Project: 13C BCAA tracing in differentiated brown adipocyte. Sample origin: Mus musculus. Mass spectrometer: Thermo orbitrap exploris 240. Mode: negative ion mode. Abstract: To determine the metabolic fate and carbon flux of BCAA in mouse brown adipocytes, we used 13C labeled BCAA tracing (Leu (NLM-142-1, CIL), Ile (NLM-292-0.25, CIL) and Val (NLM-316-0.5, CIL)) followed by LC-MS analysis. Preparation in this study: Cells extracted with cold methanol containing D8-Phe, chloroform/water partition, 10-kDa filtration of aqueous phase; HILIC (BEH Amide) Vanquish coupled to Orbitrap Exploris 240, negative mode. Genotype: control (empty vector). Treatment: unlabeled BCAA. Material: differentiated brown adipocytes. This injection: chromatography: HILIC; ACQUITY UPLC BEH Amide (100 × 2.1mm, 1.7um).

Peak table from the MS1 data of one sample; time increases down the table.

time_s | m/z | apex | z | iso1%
334 | 244.0674 | 5.8e5 | - | -
334 | 368.1241 | 5.0e5 | - | -
334 | 281.9967 | 3.2e5 | - | -
334 | 411.9835 | 2.4e5 | - | -
334 | 346.9897 | 2.1e5 | - | -
334 | 297.9727 | 9.3e4 | - | -
334 | 334.0815 | 8.7e4 | - | -
335 | 306.0866 | 1.0e6 | 1 | 8
335 | 122.9757 | 3.0e5 | - | -
335 | 531.1656 | 2.6e5 | 1 | 30
335 | 771.0634 | 2.5e5 | - | -
335 | 116.0707 | 8.4e4 | - | -
335 | 171.1026 | 7.8e4 | - | -
336 | 749.0810 | 1.1e6 | 1 | 22
336 | 874.0958 | 1.0e6 | 1 | 47
336 | 278.9815 | 4.4e5 | - | -
336 | 125.0068 | 4.3e5 | - | -
336 | 811.5888 | 3.0e5 | - | -
336 | 125.0045 | 1.8e5 | - | -
336 | 374.0362 | 1.4e5 | - | -
336 | 885.0869 | 1.2e5 | - | -
336 | 250.0215 | 1.1e5 | - | -
337 | 143.0350 | 1.2e6 | - | -
337 | 79.9573 | 6.4e5 | - | -
337 | 646.0484 | 3.4e5 | - | -
337 | 137.9867 | 3.1e5 | - | -
337 | 293.0492 | 2.2e5 | - | -
337 | 133.0143 | 1.7e5 | - | -
337 | 194.0458 | 9.0e4 | - | -
337 | 286.0603 | 8.4e4 | - | -
337 | 223.9327 | 7.9e4 | - | -
337 | 305.0698 | 7.8e4 | - | -
338 | 364.0915 | 7.7e5 | 1 | 11
338 | 521.0334 | 6.5e5 | - | -
338 | 117.0193 | 4.0e5 | - | -
338 | 202.0725 | 2.7e5 | - | -
338 | 215.0256 | 1.6e5 | - | -
338 | 396.0182 | 1.3e5 | - | -
338 | 324.0939 | 1.2e5 | - | -
338 | 179.0507 | 1.2e5 | - | -
338 | 492.1187 | 1.1e5 | - | -
338 | 153.0669 | 9.1e4 | - | -
338 | 242.0437 | 8.9e4 | - | -
338 | 532.0814 | 8.0e4 | - | -
338 | 128.0351 | 8.7e5 | - | -
338 | 243.0551 | 7.6e5 | - | -
338 | 208.9850 | 5.1e5 | - | -
338 | 286.9781 | 4.9e5 | - | -
338 | 261.0551 | 3.7e5 | - | -
338 | 418.0005 | 2.5e5 | - | -
338 | 116.9286 | 2.5e5 | - | -
338 | 272.9999 | 2.2e5 | - | -
338 | 362.1450 | 1.8e5 | - | -
338 | 193.0354 | 1.7e5 | - | -
338 | 403.0488 | 1.4e5 | - | -
339 | 217.0830 | 1.2e6 | 1 | 8
339 | 196.0615 | 7.7e5 | 1 | 15
339 | 399.0960 | 4.8e5 | - | -
339 | 343.0366 | 3.0e5 | - | -
339 | 260.0711 | 2.8e5 | - | -
339 | 114.9363 | 2.7e5 | - | -
339 | 265.0443 | 2.4e5 | - | -
339 | 74.0247 | 2.3e5 | - | -
339 | 376.1508 | 2.3e5 | - | -
339 | 121.0295 | 2.2e5 | - | -
339 | 163.0400 | 2.1e5 | - | -
339 | 153.0669 | 2.1e5 | - | -
339 | 125.9004 | 2.0e5 | - | -
339 | 225.0154 | 1.8e5 | - | -
339 | 459.1088 | 1.6e5 | - | -
339 | 179.0381 | 1.6e5 | - | -
339 | 203.0742 | 1.6e5 | - | -
339 | 420.1508 | 1.5e5 | - | -
339 | 354.1034 | 1.4e5 | - | -
339 | 405.1142 | 1.4e5 | - | -
339 | 210.9996 | 1.3e5 | - | -
339 | 147.9466 | 1.2e5 | - | -
339 | 195.0775 | 1.2e5 | - | -
339 | 386.1301 | 1.1e5 | - | -
339 | 193.0255 | 9.9e4 | - | -
339 | 181.0632 | 9.0e4 | - | -
339 | 192.0303 | 9.0e4 | - | -
339 | 242.0600 | 8.5e4 | - | -
340 | 316.1304 | 6.3e5 | - | -
340 | 285.0828 | 3.7e5 | - | -
340 | 198.0748 | 3.4e5 | - | -
340 | 331.0914 | 3.3e5 | - | -
340 | 442.1329 | 3.2e5 | 1 | 20
340 | 352.1065 | 3.2e5 | - | -
340 | 427.1262 | 2.8e5 | 1 | 19
340 | 379.1256 | 2.8e5 | - | -
340 | 338.0561 | 2.7e5 | - | -
340 | 278.0437 | 2.6e5 | - | -
340 | 274.0610 | 2.4e5 | - | -
340 | 293.0688 | 2.3e5 | - | -
340 | 405.1041 | 2.2e5 | - | -
340 | 421.0781 | 1.7e5 | - | -
340 | 420.0588 | 1.4e5 | - | -
340 | 128.0330 | 1.2e5 | - | -
340 | 126.0561 | 1.1e5 | - | -
340 | 125.8990 | 1.1e5 | - | -
340 | 458.1068 | 1.1e5 | - | -
340 | 203.0869 | 8.3e4 | - | -
341 | 196.0615 | 1.2e6 | 1 | 10
341 | 376.1245 | 5.1e5 | 1 | 13
341 | 210.0384 | 4.5e5 | - | -
341 | 129.0387 | 3.8e5 | - | -
341 | 202.0837 | 2.4e5 | - | -
341 | 344.0722 | 2.3e5 | - | -
341 | 275.0317 | 2.2e5 | - | -
341 | 171.0775 | 1.2e5 | - | -
341 | 375.1405 | 1.1e5 | - | -
341 | 203.0862 | 9.8e4 | - | -
341 | 116.0753 | 9.2e4 | - | -
341 | 284.0518 | 8.9e4 | - | -
341 | 382.1115 | 8.1e4 | - | -
342 | 224.0677 | 6.6e5 | - | -
342 | 193.0717 | 1.9e5 | - | -
342 | 463.0929 | 1.4e5 | - | -
342 | 258.9822 | 1.1e5 | - | -
342 | 303.1100 | 1.0e5 | - | -
342 | 321.1305 | 7.9e4 | - | -
343 | 149.0455 | 8.9e5 | 1 | 5
343 | 155.0018 | 7.8e5 | - | -
343 | 297.0829 | 2.9e5 | - | -
343 | 483.1733 | 2.4e5 | 1 | 22
343 | 259.1200 | 2.2e5 | 1 | 22
343 | 283.0298 | 1.6e5 | - | -
343 | 373.1349 | 1.6e5 | - | -
343 | 311.0434 | 1.3e5 | - | -
343 | 288.0137 | 8.3e4 | - | -
343 | 414.0755 | 8.1e4 | - | -
344 | 72.9931 | 6.8e5 | - | -
344 | 328.1074 | 3.0e5 | 1 | 34
344 | 379.1007 | 2.7e5 | - | -
344 | 371.0638 | 2.2e5 | - | -
344 | 277.0511 | 2.1e5 | - | -
344 | 295.0573 | 1.9e5 | - | -
344 | 214.0292 | 1.4e5 | - | -
344 | 370.0809 | 1.3e5 | - | -
344 | 277.0331 | 8.4e4 | - | -
344 | 419.0570 | 7.9e4 | - | -
345 | 282.0832 | 1.2e6 | 1 | 10
345 | 149.0456 | 9.4e5 | 1 | 5
345 | 469.1246 | 5.8e5 | 1 | 19
345 | 269.0879 | 5.2e5 | - | -
345 | 321.0805 | 5.2e5 | 1 | 20
345 | 156.9908 | 5.0e5 | - | -
345 | 102.0196 | 4.7e5 | - | -
345 | 333.1306 | 4.3e5 | 1 | 22
345 | 85.0295 | 4.1e5 | - | -
345 | 546.1726 | 4.1e5 | - | -
345 | 225.0617 | 3.7e5 | - | -
345 | 155.0115 | 2.9e5 | - | -
345 | 244.0559 | 2.3e5 | - | -
345 | 95.0138 | 2.1e5 | - | -
345 | 115.0401 | 1.6e5 | - | -
345 | 246.0496 | 1.6e5 | - | -
345 | 191.0197 | 1.4e5 | - | -
345 | 196.0017 | 1.1e5 | - | -
345 | 207.0511 | 1.0e5 | - | -
345 | 180.0778 | 1.0e5 | - | -
345 | 201.0381 | 9.8e4 | - | -
345 | 202.0868 | 9.1e4 | - | -
345 | 328.0529 | 8.6e4 | - | -
345 | 242.0783 | 8.2e4 | - | -
345 | 321.0680 | 8.0e4 | - | -
345 | 131.0350 | 1.2e6 | - | -
345 | 87.0087 | 1.1e6 | - | -
345 | 253.0566 | 1.0e6 | 1 | 9
345 | 481.1198 | 6.8e5 | 1 | 26
345 | 299.0063 | 6.1e5 | 1 | 9
345 | 223.0200 | 6.0e5 | 1 | 7
345 | 245.0779 | 4.1e5 | - | -
345 | 271.0672 | 2.9e5 | - | -
345 | 221.0667 | 2.9e5 | - | -
345 | 305.0232 | 2.6e5 | - | -
345 | 125.0244 | 2.5e5 | - | -
345 | 261.0593 | 2.3e5 | - | -
345 | 337.0545 | 2.2e5 | - | -
345 | 298.1144 | 2.0e5 | - | -
345 | 381.0090 | 1.7e5 | - | -
345 | 360.0969 | 1.7e5 | - | -
345 | 222.0619 | 1.6e5 | - | -
345 | 328.0710 | 1.4e5 | - | -
345 | 83.0138 | 1.4e5 | - | -
345 | 260.9803 | 1.4e5 | - | -
345 | 153.0169 | 1.3e5 | - | -
345 | 403.0830 | 1.3e5 | - | -
345 | 290.0454 | 1.3e5 | - | -
345 | 205.0525 | 1.3e5 | - | -
345 | 173.0567 | 1.1e5 | - | -
345 | 159.0775 | 1.1e5 | - | -
345 | 320.9971 | 9.9e4 | - | -
345 | 207.0446 | 9.0e4 | - | -
345 | 184.0285 | 8.8e4 | - | -
345 | 212.0178 | 8.7e4 | - | -
345 | 276.0660 | 8.4e4 | - | -
346 | 315.0935 | 7.0e5 | 1 | 14
346 | 275.0541 | 6.4e5 | - | -
346 | 225.0517 | 1.7e5 | - | -
346 | 165.0404 | 1.7e5 | - | -
346 | 177.0404 | 1.5e5 | - | -
346 | 180.0336 | 1.1e5 | - | -
346 | 132.0303 | 8.2e4 | - | -
347 | 337.0452 | 1.5e5 | - | -
347 | 116.9725 | 1.3e5 | - | -
348 | 302.0730 | 1.0e6 | 1 | 11
348 | 111.0200 | 4.6e5 | - | -
348 | 143.9914 | 1.3e5 | - | -
348 | 323.1073 | 1.3e5 | - | -
349 | 342.0825 | 7.4e5 | 1 | 14
349 | 171.0663 | 2.3e5 | - | -
349 | 179.0381 | 1.4e5 | - | -
349 | 288.0618 | 1.3e5 | - | -
349 | 513.1549 | 8.0e4 | - | -
350 | 146.9660 | 1.1e6 | - | -
350 | 333.0917 | 4.5e5 | 1 | 19
350 | 220.0075 | 4.3e5 | - | -
350 | 315.0810 | 3.1e5 | 1 | 12
350 | 375.1140 | 1.6e5 | 1 | 19
350 | 354.0478 | 1.4e5 | - | -
350 | 272.0453 | 1.1e5 | - | -
350 | 194.9058 | 9.7e4 | - | -
351 | 116.0354 | 8.8e5 | 1 | 4
351 | 235.9536 | 1.5e5 | - | -
351 | 99.0064 | 1.0e5 | - | -
351 | 237.0617 | 1.0e5 | - | -
351 | 174.9924 | 1.0e5 | - | -
351 | 213.0173 | 9.8e4 | - | -
351 | 240.0362 | 9.2e4 | - | -
351 | 278.0006 | 9.1e4 | - | -
351 | 190.0371 | 8.1e4 | - | -
352 | 197.0429 | 2.0e5 | - | -
352 | 187.0724 | 1.4e5 | - | -
352 | 203.0674 | 8.5e4 | - | -
353 | 172.9579 | 1.8e5 | - | -
353 | 262.9552 | 7.9e4 | - | -
354 | 157.9943 | 3.4e5 | - | -
354 | 162.9398 | 1.2e5 | - | -
355 | 252.8925 | 2.4e5 | - | -
355 | 350.8690 | 1.9e5 | - | -
355 | 394.8591 | 1.4e5 | - | -
355 | 94.9806 | 1.1e5 | - | -
355 | 155.0462 | 8.2e4 | - | -
355 | 179.0381 | 7.9e5 | - | -
355 | 119.0170 | 4.3e5 | - | -
355 | 207.0636 | 3.8e5 | - | -
355 | 150.0421 | 3.4e5 | - | -
355 | 235.9737 | 1.9e5 | - | -
355 | 129.0194 | 9.6e4 | - | -
356 | 214.0487 | 6.1e5 | - | -
356 | 187.0014 | 6.1e5 | - | -
356 | 210.9626 | 3.2e5 | - | -
356 | 212.0331 | 2.3e5 | - | -
356 | 159.9652 | 1.8e5 | - | -
356 | 238.0933 | 1.3e5 | - | -
356 | 267.0907 | 1.3e5 | - | -
356 | 337.0545 | 1.1e5 | - | -
356 | 786.7666 | 1.0e5 | 1 | 80
356 | 260.9595 | 8.2e4 | - | -
357 | 588.8344 | 5.6e5 | 1 | 17
357 | 356.9407 | 5.1e5 | - | -
357 | 336.9712 | 4.8e5 | - | -
357 | 436.9061 | 4.6e5 | - | -
357 | 434.9477 | 3.9e5 | - | -
357 | 240.9523 | 2.8e5 | - | -
357 | 532.9250 | 2.4e5 | - | -
357 | 238.9940 | 2.2e5 | - | -
357 | 114.9803 | 2.1e5 | - | -
357 | 736.7982 | 1.6e5 | - | -
357 | 650.8728 | 1.5e5 | - | -
357 | 438.9040 | 1.4e5 | - | -
357 | 132.9465 | 1.2e5 | - | -
357 | 690.8072 | 9.0e4 | - | -
357 | 510.8846 | 8.6e4 | - | -
358 | 686.8112 | 1.0e6 | 1 | 23
358 | 744.8533 | 9.1e5 | - | -
358 | 550.8783 | 8.8e5 | 1 | 9
358 | 338.9287 | 8.7e5 | - | -
358 | 648.8553 | 8.4e5 | 1 | 17
358 | 452.9016 | 7.3e5 | 1 | 15
358 | 784.7885 | 6.6e5 | 1 | 30
358 | 490.8571 | 5.8e5 | 1 | 10
358 | 454.9174 | 5.3e5 | - | -
358 | 746.8516 | 5.0e5 | - | -
358 | 882.7653 | 3.7e5 | - | -
358 | 552.8945 | 3.3e5 | - | -
358 | 354.9240 | 3.0e5 | - | -
358 | 604.8657 | 2.3e5 | - | -
358 | 884.7654 | 1.9e5 | - | -
358 | 203.0742 | 1.9e5 | - | -
358 | 340.9270 | 1.7e5 | - | -
358 | 735.7999 | 1.7e5 | - | -
358 | 139.9756 | 1.5e5 | - | -
358 | 137.9963 | 1.4e5 | - | -
358 | 203.0870 | 1.2e5 | - | -
358 | 394.8953 | 1.2e5 | - | -
358 | 606.8638 | 1.0e5 | - | -
358 | 412.9070 | 8.4e4 | - | -
358 | 652.8515 | 7.8e4 | - | -
359 | 392.8797 | 7.4e5 | 1 | 10
359 | 202.0740 | 3.4e5 | - | -
359 | 182.0569 | 1.9e5 | - | -
359 | 689.7925 | 1.5e5 | 1 | 43
359 | 884.7446 | 1.4e5 | 1 | 45
359 | 737.7868 | 1.4e5 | - | -
359 | 230.0437 | 1.3e5 | - | -
359 | 314.9802 | 1.3e5 | - | -
359 | 216.0280 | 9.9e4 | - | -
359 | 170.9702 | 9.7e4 | - | -
359 | 132.0667 | 9.1e4 | - | -
359 | 171.0066 | 8.4e4 | - | -
360 | 294.9031 | 7.2e5 | 1 | 6
360 | 235.1816 | 4.2e5 | - | -
360 | 688.7908 | 1.5e5 | - | -
360 | 172.0727 | 1.2e5 | - | -
360 | 236.1657 | 9.8e4 | - | -
361 | 158.9701 | 3.2e5 | - | -
361 | 492.8367 | 1.3e5 | - | -
361 | 590.8139 | 1.1e5 | - | -
362 | 135.0300 | 4.3e5 | - | -
362 | 350.8689 | 2.3e5 | - | -
362 | 394.8590 | 1.5e5 | - | -
362 | 432.8150 | 1.4e5 | - | -
362 | 448.8463 | 1.3e5 | - | -
362 | 160.9494 | 1.0e5 | - | -
362 | 165.0404 | 9.2e4 | - | -
362 | 252.8925 | 3.2e5 | - | -
362 | 236.8612 | 2.2e5 | - | -
362 | 334.8384 | 2.1e5 | - | -
362 | 296.8824 | 8.7e4 | - | -
364 | 292.0611 | 3.6e5 | 1 | 10
364 | 171.0662 | 9.2e4 | - | -
365 | 227.0674 | 4.0e5 | 1 | 9
365 | 162.9398 | 1.8e5 | - | -
365 | 376.9057 | 1.6e5 | - | -
365 | 334.8958 | 1.3e5 | - | -
365 | 318.8644 | 1.1e5 | - | -
366 | 193.0717 | 1.2e5 | - | -
366 | 220.8872 | 9.5e4 | - | -
367 | 278.9292 | 2.4e5 | 1 | 8
367 | 236.9186 | 2.3e5 | - | -
367 | 167.0210 | 9.4e5 | 1 | 6
367 | 182.0319 | 1.7e5 | - | -
368 | 515.1026 | 2.3e5 | 1 | 18
369 | 318.9218 | 1.3e5 | - | -
369 | 360.9317 | 1.3e5 | - | -
371 | 400.9244 | 8.6e4 | - | -
371 | 442.9351 | 8.3e4 | - | -
371 | 131.0350 | 8.1e4 | - | -
372 | 146.9660 | 7.2e5 | - | -
372 | 262.9552 | 2.8e5 | 1 | 5
372 | 117.0194 | 1.1e6 | 1 | 5
372 | 103.0037 | 3.1e5 | 1 | 5
372 | 220.9446 | 1.8e5 | - | -
372 | 302.9478 | 1.5e5 | - | -
372 | 149.0455 | 9.0e4 | - | -
372 | 278.9865 | 8.5e4 | - | -
373 | 426.9611 | 1.5e5 | 1 | 10
373 | 166.0621 | 1.2e5 | - | -
373 | 101.9809 | 9.0e4 | - | -
374 | 344.9577 | 2.1e5 | 1 | 8
374 | 172.0251 | 1.9e5 | - | -
374 | 360.9890 | 1.2e5 | - | -
374 | 250.0181 | 8.4e4 | - | -
374 | 251.0773 | 7.9e4 | - | -
375 | 143.9914 | 2.6e5 | - | -
375 | 286.9738 | 1.3e5 | - | -
375 | 466.9539 | 9.4e4 | - | -
375 | 508.9645 | 8.8e4 | - | -
376 | 223.0200 | 4.3e5 | 1 | 6
376 | 246.9812 | 3.3e5 | 1 | 6
376 | 305.0232 | 2.6e5 | 1 | 10
376 | 263.0126 | 2.4e5 | 1 | 8
376 | 328.9845 | 2.3e5 | 1 | 9
376 | 345.0151 | 2.3e5 | 1 | 9
376 | 181.0094 | 1.6e5 | - | -
376 | 387.0258 | 1.6e5 | 1 | 12
376 | 410.9871 | 1.6e5 | 1 | 10
376 | 204.9706 | 1.5e5 | - | -
376 | 368.9764 | 1.2e5 | - | -
376 | 384.9504 | 1.2e5 | - | -
376 | 492.9905 | 8.2e4 | - | -
376 | 450.9797 | 7.9e4 | - | -
377 | 427.0184 | 9.3e4 | - | -
377 | 108.0123 | 6.9e5 | - | -
377 | 223.0281 | 2.2e5 | - | -
378 | 306.0403 | 4.5e5 | 1 | 9
378 | 187.0976 | 1.3e5 | - | -
378 | 283.2028 | 1.3e5 | - | -
378 | 328.0223 | 8.1e4 | - | -
379 | 190.0155 | 1.0e6 | 1 | 6
379 | 361.1044 | 9.0e5 | 1 | 10
379 | 286.0604 | 5.2e5 | 1 | 7
379 | 288.0760 | 3.0e5 | - | -
379 | 148.0050 | 1.7e5 | - | -
379 | 403.0199 | 1.2e5 | - | -
379 | 163.0248 | 9.9e4 | - | -
379 | 336.9915 | 8.9e4 | - | -
